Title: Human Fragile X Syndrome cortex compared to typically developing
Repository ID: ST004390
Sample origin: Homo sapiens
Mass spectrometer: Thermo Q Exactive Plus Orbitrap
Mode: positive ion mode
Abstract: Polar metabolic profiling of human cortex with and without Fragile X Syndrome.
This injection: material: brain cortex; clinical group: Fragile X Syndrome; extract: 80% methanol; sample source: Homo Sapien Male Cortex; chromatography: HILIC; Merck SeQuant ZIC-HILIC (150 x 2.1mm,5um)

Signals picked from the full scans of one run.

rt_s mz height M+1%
614 364.065 6.0e5 -
615 427.095 3.4e6 -
621 305.098 1.0e7 12
621 148.060 6.0e6 6
621 350.155 3.7e6 16
621 157.079 1.7e6 -
622 175.144 8.9e5 9
624 366.150 2.1e6 15
625 277.103 3.6e6 12
634 203.150 8.2e6 8
641 261.037 7.2e5 8
647 613.159 2.3e6 24
647 307.083 9.3e5 24
649 118.086 5.3e6 -
649 157.079 2.3e6 8
649 144.982 1.2e6 -
649 185.111 7.9e5 -
649 215.154 7.5e5 -
655 118.086 5.2e6 -
663 118.086 5.3e6 -
669 258.110 7.5e5 -
671 933.719 6.1e5 -
674 988.701 8.4e5 -
678 933.775 6.2e5 -
681 189.160 1.4e6 10
691 157.079 2.2e6 -
691 133.097 9.9e5 -
691 215.154 8.4e5 -
691 185.111 7.8e5 -
693 116.071 1.3e6 8
694 691.194 6.7e5 -
695 712.669 6.0e5 -
710 144.102 2.8e6 7
711 161.128 4.8e6 -
726 118.086 5.7e6 -
749 147.113 8.8e6 -
751 118.086 7.1e6 -
752 232.165 2.4e6 11
757 322.077 1.9e6 13
757 246.181 1.7e6 13
758 147.113 1.4e7 7
758 130.086 9.1e6 7
758 84.081 4.5e6 5
758 344.058 7.6e5 13
760 129.102 5.8e5 -
761 169.095 7.3e5 -
763 119.086 7.0e5 -
767 113.108 2.2e6 -
767 123.055 2.1e6 -
768 74.097 5.3e6 -
768 175.119 1.2e6 -
779 137.071 1.8e6 8
790 175.119 4.9e7 -
793 130.098 6.8e5 -
795 176.122 3.6e6 2
795 158.092 8.2e5 10
795 119.086 7.5e5 -
796 176.116 7.8e5 -
799 88.076 3.7e6 -
800 157.079 3.9e6 8
800 185.111 1.7e6 -
800 215.154 1.2e6 -
806 119.086 6.9e5 -
808 171.149 4.0e6 -
821 119.086 7.4e5 -
827 74.097 5.3e6 -
827 113.108 2.2e6 -
843 113.108 2.2e6 -
843 123.055 2.0e6 -
846 118.086 7.2e6 -
850 88.076 3.8e6 -
856 74.097 5.3e6 -
859 123.055 2.0e6 -
860 88.076 4.0e6 -
868 119.086 7.5e5 -
872 74.097 4.7e6 -
872 113.108 2.2e6 -
882 88.076 4.0e6 -
889 123.055 2.0e6 -
895 119.086 8.3e5 -
897 113.108 2.1e6 -
898 123.055 2.0e6 -
900 132.077 5.8e5 -
906 119.086 8.0e5 -
914 171.149 4.1e6 -
917 119.086 9.1e5 -
919 123.055 2.1e6 -
922 104.107 7.1e5 -
927 171.149 3.9e6 -
927 132.077 1.3e6 -
929 113.108 2.2e6 -
932 171.149 4.0e6 -
933 123.055 2.1e6 -
942 74.097 4.8e6 -
945 123.055 2.2e6 -
946 119.086 8.7e5 -
949 74.097 5.0e6 -
951 113.108 2.2e6 -
954 118.086 6.9e6 -
954 132.077 6.2e5 -
957 119.086 8.2e5 -
963 132.077 6.8e5 -
968 123.055 2.2e6 -
970 113.108 2.5e6 -
976 132.077 3.6e6 -
979 74.097 4.8e6 -
